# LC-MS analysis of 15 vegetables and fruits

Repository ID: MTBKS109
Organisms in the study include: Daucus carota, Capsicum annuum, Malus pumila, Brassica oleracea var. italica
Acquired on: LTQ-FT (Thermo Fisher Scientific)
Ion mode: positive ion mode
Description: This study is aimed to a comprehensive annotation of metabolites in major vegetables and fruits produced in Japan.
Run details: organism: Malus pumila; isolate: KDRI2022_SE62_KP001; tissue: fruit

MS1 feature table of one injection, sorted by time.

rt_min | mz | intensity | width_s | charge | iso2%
47.35 | 517.133 | 4.8e4 | 28 | - | -
47.51 | 449.107 | 4.9e5 | 18 | 1 | -
47.51 | 475.180 | 9.4e4 | 18 | - | -
47.72 | 393.188 | 5.6e4 | 17 | - | -
47.72 | 388.232 | 5.2e4 | 17 | - | -
47.86 | 461.143 | 5.9e4 | 18 | - | -
48.36 | 275.091 | 1.6e6 | 20 | 1 | -
48.36 | 437.144 | 5.1e5 | 20 | 1 | -
48.36 | 927.198 | 7.8e4 | 20 | - | -
48.36 | 897.238 | 4.3e4 | 29 | 1 | -
48.69 | 373.127 | 7.3e4 | 38 | 1 | -
48.76 | 999.269 | 3.6e4 | 24 | - | -
49.00 | 711.206 | 1.7e5 | 29 | 1 | 11
49.00 | 295.188 | 5.0e4 | 20 | - | -
49.16 | 366.154 | 7.6e4 | 20 | - | -
49.16 | 388.136 | 4.7e4 | 20 | - | -
49.45 | 453.209 | 5.1e4 | 50 | - | -
49.55 | 741.217 | 1.3e5 | 24 | 1 | -
49.79 | 466.264 | 9.0e4 | 20 | 1 | -
49.79 | 471.221 | 3.7e4 | 20 | - | -
49.85 | 449.237 | 6.3e4 | 15 | - | -
49.91 | 695.291 | 3.9e4 | 23 | - | -
49.99 | 679.296 | 1.8e5 | 19 | - | -
50.17 | 673.221 | 4.0e4 | 112 | - | -
50.17 | 614.739 | 3.8e4 | 454 | - | -
50.25 | 253.179 | 7.5e4 | 24 | - | -
50.25 | 235.169 | 5.6e4 | 24 | - | -
50.25 | 293.172 | 4.3e4 | 33 | - | -
50.70 | 453.118 | 4.4e4 | 21 | - | -
51.87 | 711.206 | 1.2e5 | 21 | 1 | -
52.15 | 423.143 | 6.4e4 | 21 | - | -
52.43 | 741.216 | 4.7e4 | 20 | - | -
52.70 | 293.172 | 3.7e4 | 24 | - | -
52.77 | 453.154 | 3.6e4 | 20 | - | -
53.32 | 207.159 | 3.9e4 | 30 | - | -
53.86 | 336.174 | 4.1e4 | 17 | - | -
54.34 | 423.143 | 5.7e4 | 24 | 1 | -
55.01 | 677.020 | 4.2e4 | 417 | - | -
55.17 | 453.154 | 3.9e4 | 19 | - | -
57.73 | 673.221 | 3.7e4 | 218 | - | -
58.90 | 677.022 | 3.6e4 | 20 | - | -
59.01 | 675.751 | 3.7e4 | 51 | - | -
59.88 | 959.908 | 5.4e4 | 13 | 3 | -
59.94 | 478.337 | 1.8e5 | 19 | - | -
60.71 | 478.337 | 6.1e4 | 18 | - | -
60.80 | 896.386 | 1.4e5 | 19 | - | -
61.55 | 677.019 | 4.1e4 | 114 | - | -
62.55 | 244.190 | 4.8e4 | 23 | - | -
62.67 | 675.752 | 3.7e4 | 20 | - | -
63.31 | 675.750 | 3.6e4 | 33 | - | -
63.93 | 316.284 | 1.3e5 | 20 | - | -
64.53 | 532.311 | 9.9e4 | 17 | 1 | -
64.53 | 515.285 | 7.8e4 | 17 | - | -
64.70 | 316.284 | 4.6e5 | 20 | 1 | -
66.88 | 614.741 | 3.6e4 | 362 | - | -
66.94 | 318.300 | 1.2e6 | 18 | 1 | -
67.92 | 258.279 | 4.4e4 | 16 | - | -
68.25 | 318.300 | 5.0e4 | 17 | - | -
69.54 | 487.253 | 2.7e5 | 23 | 1 | -
69.54 | 504.280 | 7.0e4 | 23 | - | -
70.43 | 228.196 | 8.1e4 | 36 | - | -
70.58 | 341.250 | 4.2e4 | 376 | - | -
70.72 | 302.305 | 3.8e4 | 21 | - | -
71.42 | 333.263 | 4.7e4 | 23 | - | -
71.79 | 343.266 | 4.3e4 | 433 | - | -
71.79 | 381.243 | 3.6e4 | 265 | - | -
71.87 | 327.337 | 5.5e4 | 19 | - | -
71.87 | 327.271 | 3.6e4 | 354 | - | -
72.43 | 267.122 | 3.9e4 | 26 | - | -
72.48 | 790.379 | 9.4e5 | 20 | 1 | 16
72.48 | 387.180 | 9.4e5 | 26 | 1 | 4
72.48 | 404.206 | 7.9e5 | 26 | 1 | -
72.48 | 811.308 | 3.8e5 | 20 | 1 | 22
72.48 | 409.162 | 2.7e5 | 33 | 1 | 6
72.48 | 795.334 | 2.2e5 | 20 | 1 | 13
72.48 | 432.238 | 1.0e5 | 26 | 1 | -
72.48 | 843.097 | 3.6e4 | 112 | - | -
72.55 | 686.462 | 2.6e5 | 15 | 1 | -
72.55 | 425.136 | 2.3e5 | 33 | 1 | 8
72.55 | 418.222 | 1.0e5 | 33 | 1 | -
72.55 | 300.289 | 9.4e4 | 15 | - | -
72.73 | 249.206 | 1.8e5 | 42 | 1 | -
72.78 | 271.188 | 7.1e4 | 39 | - | -
72.78 | 343.266 | 3.9e4 | 24 | - | -
73.19 | 610.566 | 1.9e5 | 30 | - | -
73.25 | 675.752 | 4.2e5 | 30 | - | -
73.25 | 673.220 | 3.8e5 | 28 | - | -
73.25 | 612.645 | 3.0e5 | 33 | - | -
73.25 | 748.643 | 2.3e5 | 28 | - | -
73.25 | 964.827 | 1.8e5 | 32 | - | -
73.25 | 615.793 | 1.7e5 | 28 | - | -
73.25 | 613.693 | 1.6e5 | 30 | - | -
73.25 | 846.075 | 1.5e5 | 30 | - | -
73.25 | 776.212 | 1.1e5 | 25 | 2 | -
73.32 | 253.085 | 2.7e7 | 28 | 1 | 2
73.32 | 505.164 | 2.0e6 | 22 | 1 | 5
73.32 | 677.023 | 4.9e5 | 28 | - | -
73.32 | 614.740 | 3.5e5 | 37 | - | -
73.32 | 614.347 | 3.0e5 | 24 | - | -
73.32 | 674.485 | 2.0e5 | 28 | - | -
73.32 | 967.428 | 1.9e5 | 34 | - | -
73.32 | 670.707 | 1.2e5 | 40 | - | -
73.32 | 368.614 | 1.1e5 | 22 | - | -
73.39 | 650.176 | 3.7e5 | 28 | 2 | -
73.39 | 750.206 | 3.0e5 | 30 | - | -
73.39 | 959.671 | 1.3e5 | 34 | - | -
73.39 | 253.115 | 7.3e4 | 30 | - | -
73.44 | 741.526 | 6.7e4 | 225 | - | -
73.70 | 277.179 | 1.5e5 | 22 | - | -
73.70 | 262.143 | 5.2e4 | 18 | - | -
73.85 | 249.206 | 4.7e4 | 404 | - | -
73.97 | 286.310 | 9.5e4 | 18 | - | -
74.09 | 324.207 | 3.7e4 | 1005 | - | -
74.28 | 346.331 | 7.2e4 | 17 | - | -
75.34 | 614.323 | 3.6e4 | 20 | - | -
75.94 | 614.740 | 4.1e4 | 180 | - | -
78.11 | 750.206 | 3.7e4 | 127 | - | -
78.29 | 478.292 | 2.5e5 | 25 | 1 | -
78.97 | 673.221 | 4.6e4 | 184 | - | -
79.52 | 675.751 | 4.8e4 | 278 | - | -
79.52 | 358.367 | 4.3e4 | 18 | - | -
79.52 | 614.346 | 3.7e4 | 26 | - | -
79.68 | 478.293 | 1.8e5 | 23 | 1 | -
79.83 | 314.341 | 3.9e4 | 17 | - | -
79.90 | 343.266 | 7.7e4 | 381 | - | -
79.97 | 740.522 | 2.7e5 | 753 | - | -
79.97 | 614.740 | 4.3e4 | 30 | - | -
80.10 | 374.362 | 5.0e4 | 18 | - | -
80.19 | 614.343 | 3.8e4 | 45 | - | -
80.34 | 741.525 | 1.2e5 | 735 | - | -
81.25 | 381.243 | 4.3e4 | 619 | 1 | -
81.63 | 520.339 | 3.2e5 | 31 | 1 | -
81.90 | 614.741 | 4.4e4 | 678 | - | -
83.31 | 520.339 | 3.4e5 | 28 | 1 | 5
83.39 | 673.221 | 5.2e4 | 168 | - | -
83.60 | 341.250 | 9.3e4 | 683 | - | -
83.76 | 454.292 | 1.1e5 | 26 | 1 | -
86.54 | 487.341 | 4.4e4 | 35 | 1 | -
87.81 | 487.341 | 1.0e5 | 25 | 1 | -
87.81 | 469.331 | 6.6e4 | 25 | 1 | -
87.81 | 781.616 | 4.1e4 | 22 | - | -
88.49 | 677.022 | 4.2e4 | 232 | - | -
88.85 | 750.204 | 3.9e4 | 186 | - | -
89.81 | 496.340 | 3.2e5 | 43 | 1 | 6
89.93 | 675.750 | 4.9e4 | 555 | - | -
89.93 | 677.022 | 4.6e4 | 224 | - | -
90.93 | 674.483 | 3.7e4 | 100 | - | -
90.99 | 300.289 | 3.9e4 | 28 | - | -
91.05 | 282.279 | 9.5e4 | 28 | 1 | -
91.87 | 282.279 | 8.0e4 | 31 | 1 | -
91.87 | 300.290 | 3.6e4 | 31 | - | -
92.28 | 522.250 | 5.5e4 | 17 | 1 | -
92.28 | 505.223 | 3.8e4 | 21 | - | -
92.38 | 614.739 | 4.0e4 | 26 | - | -
92.54 | 843.096 | 3.7e4 | 135 | - | -
92.73 | 614.326 | 4.0e4 | 17 | - | -
93.50 | 674.483 | 3.7e4 | 157 | - | -
93.60 | 614.740 | 4.5e4 | 43 | - | -
93.84 | 714.506 | 4.6e4 | 259 | - | -
94.50 | 738.507 | 1.2e5 | 177 | 1 | -
94.67 | 473.362 | 2.0e5 | 27 | 1 | -
94.67 | 677.022 | 5.9e4 | 97 | - | -
94.71 | 455.352 | 5.0e4 | 27 | 1 | -
95.29 | 675.751 | 4.4e4 | 36 | - | -
96.08 | 612.646 | 4.8e4 | 313 | - | -
96.14 | 614.740 | 5.3e4 | 150 | - | -
96.14 | 843.097 | 3.6e4 | 128 | - | -
97.48 | 328.274 | 4.8e4 | 652 | - | -
97.55 | 487.301 | 9.7e4 | 23 | 1 | -
97.55 | 259.154 | 6.1e4 | 20 | - | -
97.62 | 403.232 | 6.3e5 | 23 | 1 | 3
97.62 | 329.159 | 1.5e5 | 23 | 1 | -
97.62 | 425.215 | 1.4e5 | 23 | 1 | -
97.62 | 361.222 | 9.9e4 | 23 | - | -
97.62 | 441.188 | 4.7e4 | 23 | - | -
97.66 | 612.646 | 4.9e4 | 21 | - | -
97.66 | 750.205 | 4.8e4 | 300 | - | -
97.70 | 327.271 | 2.4e5 | 736 | - | -
97.78 | 843.097 | 3.7e4 | 59 | - | -
98.27 | 489.227 | 1.0e5 | 19 | 1 | -
98.27 | 614.329 | 4.9e4 | 16 | - | -
98.31 | 506.255 | 6.0e4 | 19 | 1 | -
98.31 | 520.271 | 3.6e4 | 19 | - | -
98.36 | 750.205 | 4.9e4 | 103 | - | -
98.75 | 612.646 | 4.2e4 | 42 | - | -
99.01 | 445.120 | 5.7e4 | 32 | 1 | -
99.10 | 747.088 | 3.8e4 | 54 | - | -
99.51 | 654.581 | 4.8e4 | 89 | - | -
99.51 | 612.644 | 4.4e4 | 20 | - | -
99.69 | 619.400 | 5.1e4 | 20 | - | -
99.89 | 653.577 | 8.9e4 | 89 | - | -
100.08 | 282.279 | 1.3e5 | 68 | 1 | -
100.17 | 328.285 | 1.2e5 | 65 | - | -
100.23 | 843.097 | 6.0e4 | 128 | - | -
100.28 | 345.282 | 4.8e4 | 65 | - | -
100.37 | 614.356 | 9.4e4 | 31 | - | -
100.37 | 674.482 | 6.5e4 | 127 | - | -
100.37 | 748.642 | 5.8e4 | 45 | - | -
100.37 | 834.614 | 5.3e4 | 20 | - | -
100.50 | 610.565 | 4.6e4 | 42 | - | -
